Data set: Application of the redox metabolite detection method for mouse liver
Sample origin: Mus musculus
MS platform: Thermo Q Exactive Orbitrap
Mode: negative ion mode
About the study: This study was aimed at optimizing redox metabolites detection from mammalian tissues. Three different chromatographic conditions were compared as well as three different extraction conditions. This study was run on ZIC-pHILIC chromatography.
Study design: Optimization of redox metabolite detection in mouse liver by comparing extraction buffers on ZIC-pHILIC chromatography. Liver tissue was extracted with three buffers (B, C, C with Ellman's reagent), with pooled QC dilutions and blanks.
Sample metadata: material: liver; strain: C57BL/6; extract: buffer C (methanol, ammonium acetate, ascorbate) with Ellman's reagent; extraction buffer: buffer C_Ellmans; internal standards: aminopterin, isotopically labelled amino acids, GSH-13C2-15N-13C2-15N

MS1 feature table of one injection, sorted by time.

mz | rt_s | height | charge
169.014 | 198 | 4.3e4 | -
396.086 | 198 | 4.2e4 | -
96.985 | 198 | 3.8e4 | -
200.966 | 198 | 3.4e4 | -
162.993 | 198 | 3.3e4 | -
173.082 | 198 | 3.2e4 | -
244.985 | 200 | 3.6e4 | -
184.952 | 200 | 8.4e4 | -
167.994 | 200 | 7.7e4 | -
131.035 | 200 | 6.4e4 | -
449.922 | 200 | 6.4e4 | -
322.980 | 200 | 5.2e4 | -
275.988 | 200 | 4.5e4 | -
166.985 | 200 | 4.2e4 | -
164.955 | 200 | 3.7e4 | -
404.193 | 201 | 1.1e5 | -
464.893 | 201 | 5.4e4 | -
179.001 | 201 | 1.4e5 | -
426.898 | 201 | 1.2e5 | -
430.940 | 201 | 9.2e4 | -
488.912 | 201 | 8.6e4 | -
145.070 | 201 | 7.2e4 | -
898.851 | 201 | 6.1e4 | -
176.039 | 201 | 5.7e4 | -
107.050 | 201 | 5.5e4 | -
694.894 | 201 | 4.8e4 | -
262.962 | 201 | 4.4e4 | -
230.962 | 201 | 3.8e4 | -
251.104 | 201 | 3.2e4 | -
341.957 | 201 | 3.1e4 | -
375.940 | 203 | 4.4e4 | -
448.919 | 203 | 3.7e5 | -
293.968 | 203 | 3.0e5 | -
183.066 | 203 | 2.3e5 | -
170.010 | 203 | 2.2e5 | -
339.961 | 203 | 1.9e5 | -
122.995 | 203 | 1.7e5 | -
112.987 | 203 | 1.5e5 | -
876.869 | 203 | 1.4e5 | -
213.012 | 203 | 8.1e4 | -
133.995 | 203 | 7.7e4 | -
111.986 | 203 | 7.0e4 | -
105.976 | 203 | 6.7e4 | -
98.991 | 203 | 4.5e4 | -
306.964 | 203 | 3.8e4 | -
71.014 | 203 | 3.5e4 | -
262.153 | 203 | 3.5e4 | -
854.887 | 204 | 1.9e5 | 1
95.980 | 204 | 1.7e5 | -
526.862 | 204 | 1.3e5 | 1
153.007 | 204 | 1.2e5 | -
96.977 | 204 | 1.2e5 | -
92.014 | 204 | 1.2e5 | -
383.951 | 204 | 9.6e4 | -
404.930 | 204 | 8.9e4 | -
106.736 | 204 | 8.5e4 | -
97.983 | 204 | 6.0e4 | -
157.962 | 204 | 4.8e4 | -
274.954 | 204 | 3.3e4 | -
327.180 | 204 | 3.3e4 | -
136.004 | 206 | 5.0e5 | -
230.947 | 206 | 4.1e5 | -
128.964 | 206 | 2.9e5 | -
87.045 | 206 | 2.2e5 | -
426.961 | 206 | 1.9e5 | -
129.019 | 206 | 1.3e5 | -
113.960 | 206 | 1.0e5 | -
200.956 | 206 | 8.8e4 | -
335.947 | 206 | 7.3e4 | -
94.996 | 206 | 6.9e4 | -
295.964 | 206 | 5.9e4 | -
293.953 | 206 | 5.7e4 | -
231.955 | 206 | 5.6e4 | -
367.358 | 206 | 4.8e4 | -
184.070 | 206 | 4.4e4 | -
263.954 | 206 | 4.0e4 | -
234.158 | 206 | 3.6e4 | -
428.903 | 206 | 3.4e4 | -
185.960 | 207 | 3.3e5 | -
426.907 | 207 | 3.0e5 | -
137.036 | 207 | 2.5e5 | -
384.943 | 207 | 8.3e4 | -
266.151 | 207 | 7.5e4 | -
563.916 | 207 | 4.5e4 | -
693.097 | 207 | 4.0e4 | -
430.928 | 209 | 3.4e5 | -
114.968 | 209 | 3.5e5 | -
294.960 | 209 | 3.5e5 | -
844.897 | 209 | 2.8e5 | -
261.958 | 209 | 2.6e5 | -
179.989 | 209 | 2.0e5 | -
268.046 | 209 | 1.5e5 | -
618.957 | 209 | 1.3e5 | -
227.071 | 209 | 9.8e4 | -
520.963 | 209 | 7.1e4 | -
417.951 | 209 | 6.4e4 | -
291.957 | 210 | 4.1e5 | -
123.009 | 210 | 5.1e5 | -
128.964 | 210 | 3.2e5 | -
340.953 | 210 | 2.1e5 | -
